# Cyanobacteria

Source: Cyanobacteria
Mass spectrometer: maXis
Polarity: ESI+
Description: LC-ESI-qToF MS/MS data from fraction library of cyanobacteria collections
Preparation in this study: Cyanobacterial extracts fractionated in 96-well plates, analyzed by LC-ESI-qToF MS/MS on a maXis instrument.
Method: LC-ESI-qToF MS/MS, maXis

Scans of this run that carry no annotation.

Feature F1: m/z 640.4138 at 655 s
158.965/13,226.947/15,265.958/17,362.920/14,368.955/14,387.306/13,541.234/16,570.316/14,602.662/14,622.672/18,637.398/15,638.417/19,638.624/14,640.410/100

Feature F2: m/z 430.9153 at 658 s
90.981/9,149.023/26,158.963/33,221.221/11,226.951/100,275.172/16,308.193/10,320.857/8,341.280/8,415.257/11,428.223/8,429.231/12,429.271/12,429.318/25

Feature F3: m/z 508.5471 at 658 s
239.967/5,244.120/4,254.282/6,256.264/10,257.265/7,284.296/6,311.206/4,373.157/4,438.241/5,441.297/4,442.298/4,506.421/4,506.525/4,508.546/100

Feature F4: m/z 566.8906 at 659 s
122.920/13,158.963/36,226.951/100,294.937/28,362.926/60,364.936/12,413.261/13,430.911/28,431.946/15,451.213/12,504.431/13,520.592/13,564.338/16,565.357/18

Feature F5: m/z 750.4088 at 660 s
226.949/13,298.904/9,389.856/8,392.864/9,429.273/9,695.345/8,709.379/100,710.380/38,711.378/47,712.373/18,713.387/12,746.846/15,747.856/22,748.870/11

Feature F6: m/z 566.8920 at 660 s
158.965/27,159.968/19,226.951/100,228.956/11,265.957/20,294.939/36,362.926/67,363.927/24,380.761/11,430.915/70,503.368/14,523.562/11,564.360/14,565.335/18

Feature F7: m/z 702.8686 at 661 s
158.960/31,226.948/100,295.887/11,362.929/29,430.915/75,431.923/11,498.893/19,515.754/10,565.901/10,566.889/27,682.442/10,699.425/11,699.476/13,700.610/10

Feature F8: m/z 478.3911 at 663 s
203.109/25,242.280/29,275.160/28,278.096/27,328.915/24,392.746/29,411.237/24,413.281/24,441.298/100,441.358/24,459.285/34,460.276/26,475.280/24,476.298/24

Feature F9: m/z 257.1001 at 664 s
188.138/6,189.083/6,217.184/7,239.150/13,255.185/9,257.098/100

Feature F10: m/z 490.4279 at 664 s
122.094/65,125.106/70,213.039/60,218.924/54,254.284/69,261.118/50,289.127/55,320.861/59,352.794/50,393.219/54,421.217/64,456.774/50,488.344/60,490.424/100

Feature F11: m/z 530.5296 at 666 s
142.941/3,158.959/3,159.970/3,177.111/2,226.950/13,227.952/4,445.208/3,455.316/3,455.509/2,527.279/3,527.846/2,528.212/3,528.544/4,530.524/100

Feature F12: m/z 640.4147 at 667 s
136.110/25,229.114/16,243.936/20,280.187/16,333.202/16,336.925/16,402.943/19,496.802/17,569.310/22,585.290/16,637.347/29,637.384/16,638.421/23,640.410/100

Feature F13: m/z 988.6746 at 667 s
158.959/17,226.950/36,342.220/18,344.217/15,401.925/14,455.311/13,480.556/13,709.375/100,710.381/33,711.378/40,712.388/16,815.895/16,855.836/17,988.679/37

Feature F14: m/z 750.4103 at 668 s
226.952/4,362.921/2,683.433/2,693.339/5,694.351/2,695.346/3,709.380/100,710.383/54,711.381/53,712.382/27,713.386/5,746.846/4,747.850/2,750.405/4

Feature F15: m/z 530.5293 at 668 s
226.951/31,256.064/5,305.147/5,326.806/6,336.929/5,347.158/5,352.799/5,373.291/5,439.257/6,463.171/5,527.248/5,527.297/6,528.735/5,530.528/100

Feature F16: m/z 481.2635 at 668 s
192.910/5,218.968/5,226.953/7,282.301/5,294.140/6,351.194/6,397.148/5,441.297/32,442.301/7,464.414/5,479.163/5,479.248/14,479.289/6,481.262/100

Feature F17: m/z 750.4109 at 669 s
362.930/2,653.315/2,693.354/5,694.352/4,695.350/4,696.345/2,709.381/100,710.384/50,711.382/52,712.386/24,713.384/4,746.845/3,747.843/2,750.410/3

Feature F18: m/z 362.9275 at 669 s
158.963/37,188.102/10,226.952/100,227.950/7,228.946/7,247.093/8,250.880/7,252.880/9,293.049/7,327.235/7,347.185/7,347.303/9,361.157/8,361.329/8

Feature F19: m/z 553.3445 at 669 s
254.282/4,385.149/5,441.217/10,442.218/8,497.278/100,498.283/40,499.282/5,508.544/39,509.544/24,510.548/6,550.625/9,551.351/37,551.634/5,551.834/4

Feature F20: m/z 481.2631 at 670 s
90.975/6,148.118/6,206.982/5,293.182/5,298.171/5,316.760/5,422.301/8,441.297/15,464.453/9,466.153/5,478.280/5,478.311/9,479.295/6,481.261/100

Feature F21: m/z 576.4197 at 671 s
226.949/12,251.049/47,307.110/58,307.148/10,308.115/12,327.221/9,363.173/88,364.172/24,407.191/10,419.232/18,475.295/67,476.300/35,520.357/100,521.357/37

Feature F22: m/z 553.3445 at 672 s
439.855/6,441.216/10,451.239/6,497.279/60,498.278/11,508.546/100,509.545/51,510.559/9,550.343/6,550.632/13,551.245/6,551.278/6,551.350/48,551.630/10

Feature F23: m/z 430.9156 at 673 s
81.968/4,149.022/7,158.963/32,177.112/7,226.951/100,228.954/5,303.093/4,362.927/7,415.250/9,416.257/4,428.230/5,429.166/9,429.247/11,429.316/12

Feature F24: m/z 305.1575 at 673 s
231.083/4,235.118/3,239.950/3,256.128/3,286.699/3,303.105/3,303.142/11,303.189/5,305.158/100

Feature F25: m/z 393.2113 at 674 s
149.028/4,158.960/16,226.948/4,246.118/4,255.937/7,305.200/4,307.021/5,325.068/4,346.792/4,348.298/4,390.337/7,391.192/9,391.283/4,393.210/100

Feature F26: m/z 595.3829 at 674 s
147.075/7,170.069/6,184.883/9,226.956/6,362.926/8,419.178/7,430.901/16,456.834/9,525.286/19,526.427/7,530.518/7,538.587/8,563.345/6,595.380/100

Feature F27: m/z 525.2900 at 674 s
108.081/7,135.007/7,177.162/7,270.319/7,320.867/10,354.373/8,361.118/7,388.840/10,391.139/8,473.717/7,522.564/22,522.599/33,523.568/19,525.286/100

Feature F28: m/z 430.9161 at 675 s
130.018/8,144.137/7,149.060/15,159.000/20,177.160/7,227.004/100,227.059/11,259.174/7,307.199/10,363.006/7,365.256/7,415.353/8,429.283/15,429.379/17

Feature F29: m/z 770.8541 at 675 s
159.000/24,227.005/100,266.027/22,295.011/21,363.009/35,364.023/14,431.017/32,432.023/14,473.038/14,499.019/30,567.025/17,635.034/51,636.032/14,703.021/24

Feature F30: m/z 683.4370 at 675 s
147.155/54,159.003/100,177.056/53,227.003/95,233.134/57,275.228/61,417.320/63,431.006/75,479.929/54,613.485/62,638.634/55,680.590/55,681.556/83,681.627/85

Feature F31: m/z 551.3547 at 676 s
108.103/4,155.102/5,171.110/5,214.164/5,303.273/5,419.344/5,481.381/19,482.381/5,495.371/5,508.666/100,509.669/30,510.685/6,548.515/5,549.478/6

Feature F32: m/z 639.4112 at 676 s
166.201/30,227.056/31,244.204/30,266.100/38,267.104/29,402.127/28,427.133/28,487.036/27,569.585/100,591.573/27,637.266/35,637.606/28,637.736/27,637.813/48

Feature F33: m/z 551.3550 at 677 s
130.050/15,213.921/10,266.100/8,303.291/8,464.739/10,477.445/8,481.495/32,485.513/9,508.788/100,509.791/45,509.923/11,548.540/8,549.109/8,549.642/15

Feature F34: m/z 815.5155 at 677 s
135.071/42,137.121/39,159.038/53,162.094/38,207.234/38,227.060/100,271.105/47,273.321/44,293.102/36,684.765/38,709.713/44,744.784/38,783.345/49,812.219/38

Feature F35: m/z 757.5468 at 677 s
149.095/9,209.150/9,217.029/8,499.131/8,596.269/8,601.677/9,712.724/100,712.900/8,713.728/91,714.749/13,715.738/10,753.773/11,755.819/32,755.904/9

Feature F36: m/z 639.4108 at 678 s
159.041/57,227.063/82,297.140/66,301.245/58,361.343/78,363.350/94,365.367/100,375.401/60,569.590/95,570.599/75,575.687/58,592.638/63,621.820/62,637.787/68

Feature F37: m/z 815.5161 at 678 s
159.037/100,165.106/74,218.196/65,227.060/100,239.020/59,269.098/60,271.288/63,315.313/63,325.055/72,481.464/62,541.605/62,547.049/70,641.482/70,750.477/64

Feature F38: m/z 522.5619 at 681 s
133.150/61,184.975/91,200.963/59,205.138/50,333.377/54,389.043/50,403.242/53,441.499/62,455.555/100,457.069/55,466.717/50,519.627/51,520.555/54,520.832/94

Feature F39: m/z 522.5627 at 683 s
184.975/100,185.979/33,227.060/66,266.092/33,317.292/33,427.346/48,441.505/37,455.490/38,492.793/33,498.517/53,503.539/58,520.090/38,520.833/53,522.559/59

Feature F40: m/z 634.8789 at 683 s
159.041/43,217.028/13,227.061/43,228.074/15,363.101/100,364.105/17,431.121/62,499.142/15,501.144/18,569.585/31,615.838/13,627.283/12,632.690/15,632.744/15

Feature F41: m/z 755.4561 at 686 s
159.040/4,227.060/4,470.165/3,655.617/3,694.683/3,695.682/8,696.705/5,709.718/4,710.728/39,711.724/100,712.729/64,713.724/11,714.726/4,753.765/4

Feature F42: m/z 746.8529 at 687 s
227.064/1,265.162/1,363.097/1,653.633/2,693.685/3,694.674/2,695.673/1,709.648/2,709.725/100,710.727/32,711.723/17,743.808/1,743.871/1,744.782/1

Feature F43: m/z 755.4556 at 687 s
159.037/5,227.057/5,266.089/4,335.227/4,431.119/3,695.683/9,696.690/4,709.725/3,710.727/35,711.725/100,712.726/51,713.732/27,714.732/6,752.770/4

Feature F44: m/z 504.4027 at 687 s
165.094/50,198.077/50,233.096/60,243.241/45,284.354/46,381.369/78,411.473/41,434.480/43,437.443/91,438.458/45,457.502/50,491.162/44,501.595/67,501.762/100

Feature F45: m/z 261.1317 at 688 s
101.089/33,161.086/33,174.150/22,189.212/27,223.206/21,259.138/27,259.174/100

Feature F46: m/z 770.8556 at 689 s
101.860/11,159.002/19,227.005/100,295.006/19,363.014/28,431.015/27,499.019/38,500.020/17,564.990/13,567.037/31,635.028/31,636.130/11,703.028/17,767.719/14

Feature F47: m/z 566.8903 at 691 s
159.001/34,184.931/17,227.005/100,295.008/38,363.013/77,401.340/13,431.019/36,432.018/14,510.682/14,520.706/19,520.745/14,530.671/15,564.668/14,564.752/18

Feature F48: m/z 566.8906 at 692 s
90.977/12,158.963/44,226.950/100,230.255/12,250.134/12,294.940/28,362.926/92,363.930/16,430.911/86,520.586/11,522.570/12,560.375/11,564.579/12,565.340/28

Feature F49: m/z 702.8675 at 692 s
129.986/10,138.995/9,158.963/45,226.951/70,267.971/9,271.101/9,362.922/25,430.911/100,498.901/30,566.889/15,567.885/11,598.896/10,639.386/10,699.384/11

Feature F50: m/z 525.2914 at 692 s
148.967/9,226.953/12,268.297/9,270.283/10,270.315/10,312.328/17,388.859/13,455.321/12,521.602/9,522.559/18,522.600/27,523.561/21,523.595/22,525.287/100

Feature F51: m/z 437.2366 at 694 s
153.127/5,242.282/5,255.214/7,286.311/6,300.971/4,320.852/5,321.870/5,337.737/5,372.165/5,391.268/5,397.191/5,434.283/12,434.763/5,437.232/100

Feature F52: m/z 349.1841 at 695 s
135.093/5,161.093/4,173.098/5,214.028/7,216.932/5,218.121/8,231.083/7,267.154/6,347.131/5,347.172/7,347.246/4,349.185/100

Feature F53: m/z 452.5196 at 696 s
184.011/7,214.247/5,226.944/5,228.268/6,256.300/5,286.092/5,312.770/5,329.073/5,388.215/6,393.218/7,413.260/11,437.482/6,446.957/6,452.517/100

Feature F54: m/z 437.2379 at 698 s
165.010/3,174.123/4,191.893/4,244.166/3,320.861/5,362.351/3,367.045/4,431.011/3,434.218/4,434.286/4,435.221/7,435.292/6,435.348/4,437.234/100

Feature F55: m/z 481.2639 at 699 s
158.962/3,199.112/3,200.099/3,203.072/5,336.925/3,415.257/3,438.466/4,441.296/6,442.303/8,443.326/4,478.284/5,479.247/5,479.328/4,481.261/100

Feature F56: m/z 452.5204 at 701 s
158.962/4,178.989/4,214.074/3,216.931/3,228.262/3,254.277/3,282.311/3,283.314/3,308.336/3,315.104/4,385.275/3,449.189/3,449.362/3,452.516/100

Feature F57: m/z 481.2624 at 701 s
144.076/5,205.081/19,209.034/5,261.098/5,285.274/6,345.143/5,411.224/9,427.300/5,438.459/7,441.299/22,443.249/5,446.284/6,478.492/5,481.261/100

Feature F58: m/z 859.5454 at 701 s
158.963/16,209.032/10,226.950/23,243.940/11,404.947/10,430.911/16,440.279/11,441.295/16,469.920/10,494.564/11,648.445/10,857.519/12,857.635/13,859.537/100

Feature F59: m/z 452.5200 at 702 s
218.921/4,242.287/4,266.042/4,305.192/4,312.330/5,393.223/4,407.282/5,410.357/4,413.281/3,414.281/4,419.254/5,433.179/4,448.895/4,452.517/100

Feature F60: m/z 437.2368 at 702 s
107.967/4,129.983/4,188.099/5,201.204/4,227.953/4,242.281/4,320.856/4,322.860/4,434.288/6,434.456/5,435.186/4,435.230/5,435.292/6,437.237/100
